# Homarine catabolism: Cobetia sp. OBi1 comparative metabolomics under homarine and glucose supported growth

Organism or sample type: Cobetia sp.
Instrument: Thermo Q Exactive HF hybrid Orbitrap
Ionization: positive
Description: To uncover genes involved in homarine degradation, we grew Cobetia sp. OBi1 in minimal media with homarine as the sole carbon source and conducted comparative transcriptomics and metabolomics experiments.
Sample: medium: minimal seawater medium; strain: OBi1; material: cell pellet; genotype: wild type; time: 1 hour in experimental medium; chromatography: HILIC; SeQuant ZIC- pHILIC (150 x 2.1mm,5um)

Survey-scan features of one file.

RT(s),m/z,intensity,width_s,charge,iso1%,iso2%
728,337.041,2.0e4,14,-,-,-
728,446.985,1.7e4,18,-,-,-
728,106.066,1.2e4,18,-,-,-
728,140.107,9.4e3,36,-,-,-
728,138.969,9.3e3,10,-,-,-
729,190.057,4.3e4,10,-,-,-
729,385.010,1.1e4,11,-,-,-
730,342.070,7.8e4,14,-,-,-
730,97.029,4.6e4,14,-,-,-
730,369.008,3.8e4,15,-,-,-
730,296.065,2.0e4,11,-,-,-
730,384.980,1.2e4,37,-,-,-
730,220.134,1.0e4,23,-,-,-
730,197.008,9.6e3,71,-,-,-
730,458.026,9.3e3,48,-,-,-
730,115.095,8.9e3,16,-,-,-
731,255.095,2.7e4,13,-,-,-
731,276.109,2.0e4,11,-,-,-
731,403.021,1.8e4,15,-,-,-
731,292.947,1.7e4,11,-,-,-
731,215.103,1.0e4,8,-,-,-
731,354.052,9.4e3,17,-,-,-
731,136.971,9.3e3,11,-,-,-
732,240.143,1.2e4,36,-,-,-
733,336.048,7.3e4,13,1,12,-
733,141.074,3.8e4,7,-,-,-
733,652.055,2.8e4,13,-,-,-
733,248.983,2.4e4,12,-,-,-
733,284.197,1.9e4,72,-,-,-
733,260.993,1.3e4,8,-,-,-
733,378.963,1.2e4,7,-,-,-
733,193.134,9.9e3,8,-,-,-
733,234.110,8.4e3,7,-,-,-
733,147.978,8.1e3,10,-,-,-
734,300.985,7.9e4,10,-,-,-
734,630.072,6.9e4,13,1,20,-
734,279.003,4.6e4,10,-,-,-
734,214.970,3.1e4,12,-,-,-
734,269.035,2.8e4,140,-,-,-
734,206.967,2.1e4,10,-,-,-
734,270.965,2.1e4,13,-,-,-
734,178.951,1.4e4,9,-,-,-
734,251.052,1.1e4,5,-,-,-
734,257.075,1.0e4,8,-,-,-
734,260.151,7.9e3,6,-,-,-
735,341.104,4.7e4,136,-,-,-
735,322.967,2.6e4,10,-,-,-
735,212.975,1.8e4,8,-,-,-
735,192.988,1.2e4,13,-,-,-
735,219.977,9.2e3,9,-,-,-
735,133.064,9.1e3,33,-,-,-
735,415.114,9.0e3,10,-,-,-
735,112.040,8.0e3,8,-,-,-
736,292.115,2.0e4,10,-,-,-
737,545.150,1.5e4,7,-,-,-
737,178.058,1.0e4,10,-,-,-
740,645.200,1.5e4,12,-,-,-
741,401.061,1.4e4,8,-,-,-
741,502.218,9.9e3,8,-,-,-
741,649.110,9.4e3,11,-,-,-
742,181.012,5.8e4,9,-,-,-
742,393.120,4.5e4,15,-,-,-
742,124.100,4.3e4,9,-,-,-
742,142.080,3.9e4,10,-,-,-
742,375.225,2.0e4,12,-,-,-
742,588.234,1.6e4,11,-,-,-
742,730.299,1.3e4,8,-,-,-
742,166.098,1.2e4,10,-,-,-
742,136.087,1.2e4,49,-,-,-
742,122.547,1.0e4,13,-,-,-
742,99.067,9.9e3,6,-,-,-
742,60.067,9.5e3,32,-,-,-
742,152.057,9.2e3,18,-,-,-
742,88.022,8.6e3,21,-,-,-
742,401.215,8.6e3,6,-,-,-
742,65.020,8.3e3,12,-,-,-
743,731.304,5.3e4,10,-,-,-
743,399.128,4.2e4,15,-,-,-
743,371.187,2.8e4,13,-,-,-
743,726.348,2.2e4,11,-,-,-
743,418.160,1.7e4,15,-,-,-
743,379.151,1.7e4,14,-,-,-
743,400.222,1.1e4,7,-,-,-
743,79.990,1.1e4,120,-,-,-
743,374.085,1.0e4,7,-,-,-
743,417.126,9.7e3,16,-,-,-
743,273.254,9.4e3,93,-,-,-
743,434.138,9.3e3,9,-,-,-
743,193.095,8.1e3,16,-,-,-
744,435.105,2.1e4,8,-,-,-
744,231.027,1.4e4,15,-,-,-
744,223.075,1.3e4,13,-,-,-
745,291.069,7.9e4,7,-,-,-
745,461.129,3.8e4,15,-,-,-
745,205.082,3.0e4,14,-,-,-
745,286.114,2.9e4,7,-,-,-
745,268.104,2.6e4,10,-,-,-
745,310.096,2.1e4,15,-,-,-
745,227.034,1.6e4,16,-,-,-
745,151.097,1.0e4,15,-,-,-
745,169.059,8.9e3,19,-,-,-
745,135.048,8.5e3,11,-,-,-
746,328.107,7.8e4,15,1,12,-
746,350.089,3.6e4,13,-,-,-
746,237.091,3.5e4,13,-,-,-
746,392.049,2.7e4,10,-,-,-
746,317.021,1.6e4,10,-,-,-
746,227.064,1.4e4,15,-,-,-
746,483.111,1.1e4,15,-,-,-
746,259.073,9.8e3,12,-,-,-
746,178.059,7.9e3,21,-,-,-
747,196.082,3.9e4,16,-,-,-
747,261.025,1.9e4,15,-,-,-
748,256.264,7.9e3,9,-,-,-
749,161.129,1.6e4,85,-,-,-
749,391.961,1.1e4,34,-,-,-
751,278.904,2.1e4,69,-,-,-
751,278.996,1.1e4,70,-,-,-
751,140.127,8.4e3,33,-,-,-
752,216.096,1.1e4,81,-,-,-
753,300.977,9.4e3,6,-,-,-
753,381.080,8.5e3,22,-,-,-
754,365.106,7.0e4,69,1,17,-
754,144.928,4.4e4,75,-,-,-
754,425.045,3.5e4,46,-,-,-
754,124.042,2.4e4,32,-,-,-
754,218.937,2.0e4,61,-,-,-
754,511.000,1.6e4,12,-,-,-
754,107.967,1.5e4,17,-,-,-
754,274.991,1.2e4,20,-,-,-
754,496.019,1.1e4,15,-,-,-
754,214.007,1.0e4,17,-,-,-
754,356.881,9.0e3,16,-,-,-
754,151.087,8.0e3,8,-,-,-
754,316.189,8.0e3,15,-,-,-
755,450.020,3.1e4,15,-,-,-
755,506.015,1.6e4,16,-,-,-
755,491.033,9.1e3,12,-,-,-
755,527.997,8.9e3,10,-,-,-
756,112.051,6.1e4,17,-,-,-
756,346.042,6.0e4,12,1,12,-
756,360.151,3.8e4,28,-,-,-
756,253.009,2.6e4,23,-,-,-
756,455.005,2.6e4,15,-,-,-
756,140.959,2.3e4,61,-,-,-
756,384.027,1.4e4,12,-,-,-
756,248.053,1.2e4,23,-,-,-
756,158.097,1.1e4,76,-,-,-
756,213.016,8.9e3,11,-,-,-
756,396.917,8.8e3,16,-,-,-
756,150.092,8.4e3,10,-,-,-
757,80.949,2.4e4,30,-,-,-
757,106.053,2.4e4,6,-,-,-
757,330.986,1.7e4,22,-,-,-
757,424.019,1.5e4,14,-,-,-
757,434.026,1.5e4,17,-,-,-
757,262.140,1.3e4,13,-,-,-
757,368.024,1.3e4,13,-,-,-
757,137.046,9.8e3,9,-,-,-
757,349.055,9.2e3,9,-,-,-
759,122.547,9.0e3,41,-,-,-
760,248.088,1.3e4,12,-,-,-
761,178.993,8.1e4,11,-,-,-
761,184.028,5.7e4,10,-,-,-
761,200.975,1.6e4,12,-,-,-
761,335.979,1.6e4,55,-,-,-
761,206.010,1.4e4,11,-,-,-
761,143.101,1.4e4,58,-,-,-
761,191.067,9.5e3,13,-,-,-
761,172.976,8.0e3,18,-,-,-
762,278.064,8.1e4,15,-,-,-
762,243.027,8.0e4,15,-,-,-
762,360.997,6.1e4,14,-,-,-
762,282.036,4.6e4,16,-,-,-
762,242.043,3.2e4,18,-,-,-
762,106.053,2.3e4,6,-,-,-
762,298.994,1.2e4,13,-,-,-
762,276.156,1.0e4,11,-,-,-
762,194.967,9.9e3,8,-,-,-
762,339.015,9.5e3,10,-,-,-
762,247.167,8.8e3,31,-,-,-
763,261.038,3.3e4,16,-,-,-
763,360.013,1.5e4,18,-,-,-
763,141.047,1.3e4,35,-,-,-
763,268.104,1.2e4,9,-,-,-
763,81.034,1.1e4,14,-,-,-
763,204.135,9.9e3,16,-,-,-
763,170.027,8.7e3,19,-,-,-
764,207.006,2.6e4,14,-,-,-
764,382.979,1.9e4,14,-,-,-
764,98.061,1.8e4,37,-,-,-
764,338.031,1.0e4,13,-,-,-
764,306.096,9.0e3,8,-,-,-
764,144.102,8.6e3,44,-,-,-
764,127.039,8.3e3,5,-,-,-
765,260.054,8.0e4,20,-,-,-
765,305.001,4.9e4,16,-,-,-
765,126.055,3.5e4,22,-,-,-
765,224.032,2.5e4,18,-,-,-
765,321.004,1.5e4,13,-,-,-
